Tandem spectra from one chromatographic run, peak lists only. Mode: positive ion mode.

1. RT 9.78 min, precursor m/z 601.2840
110.032 228
175.112 166
210.080 400
210.087 999
210.094 339
251.038 172
252.151 193
303.212 214
309.137 331
343.190 172
352.219 241
385.858 241
501.255 455
561.173 207

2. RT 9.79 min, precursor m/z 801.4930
189.056 51
357.191 163
437.100 97
459.337 61
479.210 74
522.088 87
602.142 46
659.123 51
709.625 51
719.911 54
732.017 49
759.049 51
783.317 46
801.483 999

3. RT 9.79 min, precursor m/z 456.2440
107.094 322
127.113 300
142.945 422
151.007 488
153.130 988
155.087 311
177.092 344
220.098 610
287.146 333
340.015 377
374.138 999
384.261 311
399.195 333
415.204 866

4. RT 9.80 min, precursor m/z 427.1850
201.130 385
201.157 414
210.082 528
213.125 500
228.228 999
228.245 457
255.159 428
256.265 400
256.278 642
267.186 471
308.962 471
333.226 571
387.177 642
387.194 604

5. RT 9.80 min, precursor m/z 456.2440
85.042 569
112.090 569
193.100 400
202.857 999
265.030 692
275.079 430
294.177 523
326.189 507
369.285 415
399.261 400
411.152 707
417.100 523
421.303 630
438.231 430

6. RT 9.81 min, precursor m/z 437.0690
104.047 429
217.121 225
229.935 190
241.121 183
267.236 204
271.161 260
282.163 999
282.201 218
310.202 957
384.278 225
397.245 260
397.304 373
402.094 471
405.236 183

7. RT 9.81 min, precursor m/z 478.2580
158.029 61
192.128 18
216.064 36
282.149 22
282.161 98
310.191 213
335.280 20
393.150 17
422.237 24
437.094 999
437.112 253
438.104 460
442.297 20
444.186 17

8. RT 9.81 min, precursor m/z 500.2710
93.069 456
110.029 434
126.128 478
273.103 716
282.843 521
283.170 999
343.145 586
401.186 543
428.056 456
440.375 543
459.256 500
460.176 500
460.304 586
460.345 651

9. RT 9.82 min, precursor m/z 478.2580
158.032 20
200.873 17
227.108 13
228.146 18
234.978 14
242.119 38
247.174 14
282.157 53
310.189 40
310.206 27
318.328 38
437.095 999
438.096 163
438.112 105

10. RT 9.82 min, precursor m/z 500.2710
123.047 687
181.900 937
202.103 999
205.198 666
206.130 666
210.094 937
226.098 708
289.108 562
303.182 875
327.008 542
375.794 542
459.263 542
460.275 583
460.307 833

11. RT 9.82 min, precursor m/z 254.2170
69.073 150
88.075 80
88.080 197
93.067 74
102.097 186
109.074 82
149.050 76
157.093 80
172.169 999
172.178 511
172.895 105
173.174 137
206.022 181
214.042 82

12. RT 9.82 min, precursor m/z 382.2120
85.074 316
150.865 487
201.060 355
201.071 421
209.072 521
251.172 987
253.081 408
294.020 447
296.996 513
303.189 828
341.150 999
341.197 368
341.220 947
342.212 684

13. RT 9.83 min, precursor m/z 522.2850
64.982 685
82.032 628
165.082 685
223.184 742
249.267 685
281.086 885
282.165 828
297.203 942
299.018 600
342.176 685
368.780 999
371.779 714
494.242 628
512.495 799

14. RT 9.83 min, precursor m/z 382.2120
85.074 715
138.058 486
171.108 351
201.067 972
209.089 351
214.923 392
253.074 392
254.115 580
254.867 459
277.185 446
300.166 527
300.241 851
341.159 999
341.198 500

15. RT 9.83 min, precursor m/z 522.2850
95.050 338
140.065 430
142.950 415
247.046 523
249.133 430
314.146 369
334.169 476
353.921 507
359.199 953
432.087 999
441.811 461
451.037 400
466.253 784
474.310 507

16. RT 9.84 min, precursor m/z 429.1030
105.067 670
144.094 536
159.122 585
191.106 756
217.120 634
229.205 999
232.182 902
238.121 853
245.168 622
303.200 731
331.159 634
333.036 536
345.042 768
389.298 731

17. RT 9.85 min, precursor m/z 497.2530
211.101 438
233.071 397
289.853 999
296.021 534
347.178 369
349.111 342
371.199 369
372.182 547
385.168 424
451.033 766
451.230 342
457.259 356
457.284 452
466.262 342

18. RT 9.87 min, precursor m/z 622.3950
106.063 194
134.065 805
147.134 325
152.067 999
153.072 201
189.126 186
280.807 256
345.139 380
357.207 186
435.325 178
475.149 248
516.188 201
586.248 178
605.443 217

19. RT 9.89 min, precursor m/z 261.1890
79.059 414
84.962 330
93.072 276
133.100 446
159.038 319
164.157 276
181.072 276
202.072 266
231.120 266
232.096 266
232.117 319
246.139 999
247.138 574
251.142 308

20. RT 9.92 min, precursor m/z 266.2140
80.969 229
83.085 481
98.984 999
106.070 194
156.889 387
186.183 194
208.097 172
209.126 246
225.078 281
236.148 214
237.156 223
238.163 176
252.079 504
252.171 375

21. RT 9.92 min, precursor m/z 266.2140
98.981 712
98.989 999
100.114 122
122.093 122
123.042 130
123.047 195
133.065 142
141.991 352
155.099 166
193.008 161
194.157 127
225.125 279
250.158 235
251.129 137

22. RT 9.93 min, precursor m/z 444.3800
93.075 20
155.035 20
203.038 27
276.112 22
301.198 19
311.296 999
312.299 222
363.048 19
370.166 18
386.206 36
399.011 18
403.187 20
403.207 23
428.910 18

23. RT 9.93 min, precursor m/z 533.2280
141.078 428
227.108 517
229.033 375
247.131 999
257.233 411
295.160 375
320.232 375
376.362 571
406.244 375
411.995 482
489.281 500
493.021 535
493.308 875
497.323 928

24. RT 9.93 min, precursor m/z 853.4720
380.230 32
451.984 41
452.739 71
513.101 33
533.795 38
620.907 45
627.991 35
675.581 30
695.291 39
807.214 30
808.417 38
831.916 36
834.261 32
853.477 999

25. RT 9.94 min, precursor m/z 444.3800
81.071 59
135.119 45
149.137 38
261.051 43
276.016 31
311.295 999
311.322 31
312.283 73
312.298 158
312.309 89
360.177 29
363.046 41
403.213 38
403.298 40

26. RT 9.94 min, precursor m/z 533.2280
107.055 447
164.048 468
177.118 510
244.920 616
301.818 510
325.138 553
339.184 510
361.221 553
429.206 468
430.295 999
487.237 510
493.011 595
496.284 574
515.304 447

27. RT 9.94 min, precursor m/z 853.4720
135.068 80
331.230 61
488.062 130
597.697 66
662.214 177
722.021 63
731.973 164
740.638 66
765.313 63
769.124 88
770.930 66
804.542 108
812.993 66
853.475 999

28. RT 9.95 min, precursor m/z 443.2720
121.104 35
257.158 38
271.182 57
274.953 36
302.115 35
303.210 36
311.295 999
311.319 71
315.128 62
340.779 35
359.215 36
362.282 60
367.989 54
403.181 36

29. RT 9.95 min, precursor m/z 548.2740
171.059 449
227.203 550
256.130 478
281.171 753
287.155 941
319.169 999
367.271 362
407.245 970
439.263 608
441.039 449
456.232 521
486.997 405
496.768 449
532.391 854

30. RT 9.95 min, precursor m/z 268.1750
83.064 332
98.985 275
165.077 289
171.100 534
171.111 254
173.137 375
179.040 347
184.111 999
195.070 397
196.129 390
197.119 332
224.154 296
239.181 629
268.175 455

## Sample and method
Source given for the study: cover crops
Study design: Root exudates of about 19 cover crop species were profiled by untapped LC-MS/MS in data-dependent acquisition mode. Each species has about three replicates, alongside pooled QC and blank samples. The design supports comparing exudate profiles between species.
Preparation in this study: Root exudates analyzed by UPLC coupled to Xevo G2-XS Q-TOF mass spectrometer in fast DDA mode.
Material: root exudate
Data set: CoverCrop RootExudates LCMS/MS DDA
